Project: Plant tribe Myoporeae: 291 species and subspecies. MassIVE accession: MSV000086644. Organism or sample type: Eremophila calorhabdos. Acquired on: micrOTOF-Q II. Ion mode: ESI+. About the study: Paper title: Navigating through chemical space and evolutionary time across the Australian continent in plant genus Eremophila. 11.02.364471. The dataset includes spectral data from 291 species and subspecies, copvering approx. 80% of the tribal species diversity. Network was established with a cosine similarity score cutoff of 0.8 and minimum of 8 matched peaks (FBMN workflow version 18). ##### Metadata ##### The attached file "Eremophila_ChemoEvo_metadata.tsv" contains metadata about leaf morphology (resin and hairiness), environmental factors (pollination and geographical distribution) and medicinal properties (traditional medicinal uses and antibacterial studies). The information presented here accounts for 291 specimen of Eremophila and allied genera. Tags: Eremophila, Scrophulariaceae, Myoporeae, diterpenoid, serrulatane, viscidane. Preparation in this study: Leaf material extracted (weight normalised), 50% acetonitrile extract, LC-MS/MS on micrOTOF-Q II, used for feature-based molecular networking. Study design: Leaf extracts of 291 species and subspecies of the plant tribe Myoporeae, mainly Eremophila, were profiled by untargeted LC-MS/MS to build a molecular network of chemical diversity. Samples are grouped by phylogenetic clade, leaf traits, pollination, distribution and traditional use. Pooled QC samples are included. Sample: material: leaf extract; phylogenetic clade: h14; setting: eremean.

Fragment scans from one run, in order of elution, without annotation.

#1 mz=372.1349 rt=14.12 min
307.0967 13
304.0626 5
289.0869 8
283.0680 5
261.0956 5
235.0939 5
233.0795 8
215.0782 10
204.0651 6
203.0750 14
187.0753 33
186.0550 5
185.0575 19
177.0616 5
175.0846 11
174.0628 9
173.0616 83
161.0609 11
159.0376 5
157.0697 7
152.0715 6
151.0403 15
149.0226 9
145.0820 5
143.0512 9
136.0505 20
135.0450 100
131.0486 6

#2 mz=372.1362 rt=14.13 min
319.0872 3
307.0965 5
278.0917 3
277.0764 6
266.0549 3
261.0815 5
233.0768 4
215.0776 4
203.0691 6
188.0805 5
187.0780 14
185.0599 22
179.0379 3
177.0518 4
175.0805 3
174.0656 5
173.0597 57
163.0582 4
161.0594 10
159.0468 12
152.0763 3
151.0754 7
151.0430 7
149.0261 9
143.0734 3
143.0463 4
136.0454 12
135.0442 100
131.0839 3
131.0473 7
129.0941 4
123.0423 4
105.0310 3

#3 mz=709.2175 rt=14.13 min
338.1082 5
337.1051 24
325.1116 1
320.1057 1
319.0969 6
308.0951 1
307.0959 6
289.0892 1
267.0642 3
235.0877 2
234.0856 14
233.0807 100
215.0691 3
205.0815 2
204.0724 6
203.0704 58
188.0761 1
187.0751 5
186.0625 2
185.0594 11
174.0631 6
173.0597 52
161.0600 1
151.0381 3
145.0634 2
143.0499 1
136.0477 4
135.0441 31

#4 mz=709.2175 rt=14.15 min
338.1108 5
337.1062 22
319.0960 6
308.1005 1
307.0974 5
289.0886 2
267.0656 3
234.0846 13
233.0812 100
216.0732 1
215.0719 4
205.0803 2
204.0737 7
203.0705 61
187.0749 6
186.0660 1
185.0609 9
174.0642 5
173.0601 48
161.0614 2
151.0386 3
145.0644 2
136.0477 2
135.0444 28

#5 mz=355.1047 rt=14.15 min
353.1111 5
324.0979 5
323.0858 5
320.0893 2
304.0556 2
297.2427 2
290.0868 3
289.0885 5
277.0922 2
268.0825 2
267.0669 3
266.0589 4
262.0984 2
261.0944 5
259.0958 2
237.0508 2
231.0750 2
215.0694 2
203.0694 4
201.0523 2
187.1215 2
187.0764 3
185.0592 6
173.0618 3
165.0516 2
151.0327 3
150.0269 9
149.0223 14
143.0492 3
138.0566 2
137.0606 7
136.0483 14
135.0439 100

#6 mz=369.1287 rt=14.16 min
341.1509 5
339.1887 6
339.0920 9
323.0741 7
283.0761 7
203.0775 7
201.0572 8
189.0507 7
187.0722 14
185.0650 12
173.0583 37
165.0561 14
165.0293 6
161.0571 20
152.0756 16
151.0760 100
151.0394 7
149.0233 60
145.0629 11
143.0492 6
136.0455 6
135.0450 89
123.0461 8
115.0688 6

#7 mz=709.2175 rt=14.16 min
338.1097 5
337.1086 22
325.1010 2
320.1001 1
319.0975 6
308.1014 1
307.0968 6
289.0845 1
267.0986 2
267.0628 2
235.0829 1
234.0838 16
233.0808 100
215.0697 4
205.0797 1
204.0741 6
203.0701 57
187.0760 7
186.0648 2
185.0591 10
175.0708 1
174.0661 4
173.0608 47
161.0576 2
151.0389 4
145.0634 2
136.0456 2
135.0447 28

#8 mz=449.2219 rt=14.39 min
313.1817 19
296.1585 5
295.1604 6
277.1436 7
269.1779 7
258.1235 19
257.1166 100
243.1020 6
239.1074 22
231.1075 7
217.0912 12
215.0743 14
214.1290 10
213.1251 19
205.0972 5
204.0747 6
203.0700 19
202.0556 7
201.0876 8
191.0723 9
189.0636 9
177.0630 9
173.0931 6
159.0791 9
145.0658 6
123.1161 10
109.1010 12
83.0797 7

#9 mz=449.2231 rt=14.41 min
393.1800 5
314.1988 8
313.1800 14
295.1734 11
285.1723 7
258.1190 13
257.1161 100
245.1233 8
243.1015 10
239.1057 11
231.0948 7
229.0894 7
228.1498 9
218.0885 6
217.0872 6
215.0753 7
213.1273 27
205.1610 5
205.0891 9
203.0670 38
202.0497 5
201.0562 17
191.0740 9
189.0608 7
177.0523 16
172.0748 5
159.0783 13
123.1144 7
109.1005 13
91.0596 6
81.0657 8

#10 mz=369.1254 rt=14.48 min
369.1232 4
339.1250 9
339.0867 8
317.2007 5
258.0531 4
203.0689 10
201.0532 15
189.0533 5
157.0617 5
152.0797 9
151.0750 100
149.0242 55
143.0482 8
135.0454 33
123.0436 6

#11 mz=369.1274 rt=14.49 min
339.1090 10
335.1191 5
309.0726 4
275.0644 5
217.0424 4
201.0585 5
175.0340 4
173.0603 5
157.0582 4
152.0853 8
151.0758 100
151.0394 4
150.0326 4
149.0260 48
136.0685 4
135.0426 34
108.0562 5

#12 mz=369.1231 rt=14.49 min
339.1357 6
339.0811 5
219.0645 4
203.0660 5
201.0533 7
189.0543 4
173.0584 7
165.0556 3
157.0657 4
152.0781 9
151.0756 100
150.0211 3
149.0221 48
145.0642 9
136.0461 5
135.0452 19
123.0438 5
